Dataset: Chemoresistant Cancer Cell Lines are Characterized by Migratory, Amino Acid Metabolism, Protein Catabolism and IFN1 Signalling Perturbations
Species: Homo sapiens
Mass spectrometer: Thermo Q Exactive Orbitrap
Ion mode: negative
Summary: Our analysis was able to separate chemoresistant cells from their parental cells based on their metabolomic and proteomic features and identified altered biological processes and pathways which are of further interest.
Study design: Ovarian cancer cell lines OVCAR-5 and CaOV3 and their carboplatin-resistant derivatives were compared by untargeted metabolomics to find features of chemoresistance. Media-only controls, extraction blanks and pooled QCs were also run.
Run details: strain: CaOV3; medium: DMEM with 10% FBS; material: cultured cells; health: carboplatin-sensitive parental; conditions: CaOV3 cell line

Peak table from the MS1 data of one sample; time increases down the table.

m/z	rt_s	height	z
114.901	595	5.1e6	-
580.371	595	3.2e6	-
234.761	595	2.3e6	-
89.036	595	1.6e6	-
118.897	595	9.4e5	-
585.203	595	6.1e5	-
96.935	595	1.3e6	-
369.130	597	9.7e5	-
587.201	597	7.1e5	-
205.822	598	6.4e5	-
116.899	599	3.3e6	-
89.013	599	2.9e6	-
266.889	601	2.5e6	-
259.887	601	2.3e6	-
476.626	601	8.1e5	-
806.538	602	1.1e6	-
89.008	602	6.3e5	-
214.797	602	5.9e5	-
270.885	602	5.5e5	-
232.763	603	2.7e6	-
418.843	603	2.3e6	-
230.766	603	1.7e6	-
407.794	603	1.2e6	-
189.046	604	2.3e6	-
284.940	604	6.1e5	-
114.024	605	7.8e5	-
212.017	605	7.0e5	-
509.774	605	6.8e5	-
391.136	605	6.3e5	-
494.729	605	6.2e5	-
364.787	605	1.5e6	-
403.798	605	1.3e6	-
350.818	605	8.5e5	-
128.072	605	7.3e5	-
430.084	605	6.4e5	-
420.840	606	3.0e6	-
581.374	606	1.2e6	-
325.830	606	7.0e5	-
292.750	606	7.0e5	-
186.054	606	6.9e5	-
322.001	606	5.7e5	-
187.072	607	1.1e6	-
128.057	608	1.1e6	-
89.450	608	6.9e5	-
221.811	608	6.0e5	-
275.855	609	4.2e6	-
368.783	609	1.4e6	-
641.394	609	8.9e5	-
390.134	609	8.4e5	-
207.967	610	1.5e6	-
162.023	610	1.2e6	-
372.221	611	1.0e6	-
236.758	611	8.8e5	-
150.017	613	1.6e6	-
214.007	613	7.6e5	-
323.043	613	6.2e5	-
320.003	614	1.6e6	-
422.839	614	1.4e6	-
203.844	614	8.6e5	-
146.046	615	4.9e6	-
91.040	615	3.8e6	-
130.079	615	2.6e6	-
229.929	615	2.5e6	-
130.070	615	1.4e6	-
229.082	615	1.1e6	-
189.047	615	8.8e5	-
322.041	615	3.4e6	-
131.085	615	1.6e6	-
226.937	615	1.5e6	-
210.011	615	1.4e6	-
320.043	616	4.5e6	-
333.907	616	1.6e6	-
212.017	616	1.2e6	-
341.105	616	1.1e6	-
199.134	616	1.0e6	-
270.885	616	9.4e5	-
89.004	616	9.1e5	-
212.008	616	8.5e5	-
450.086	616	7.4e5	-
453.190	616	6.6e5	-
318.916	617	1.8e6	-
321.045	617	1.7e6	-
535.289	617	1.4e6	-
89.040	617	1.2e6	-
229.983	617	7.7e5	-
414.125	617	7.5e5	-
137.104	618	2.6e6	-
261.181	618	2.5e6	-
412.127	618	1.6e6	-
168.956	618	7.9e5	-
92.067	618	7.2e5	-
128.771	618	6.2e5	-
219.077	619	3.5e6	-
130.107	619	2.3e6	-
316.918	619	1.5e6	-
130.100	619	1.5e6	-
159.066	619	1.1e6	-
677.495	619	7.7e5	-
320.914	620	8.5e5	-
220.119	621	3.2e6	-
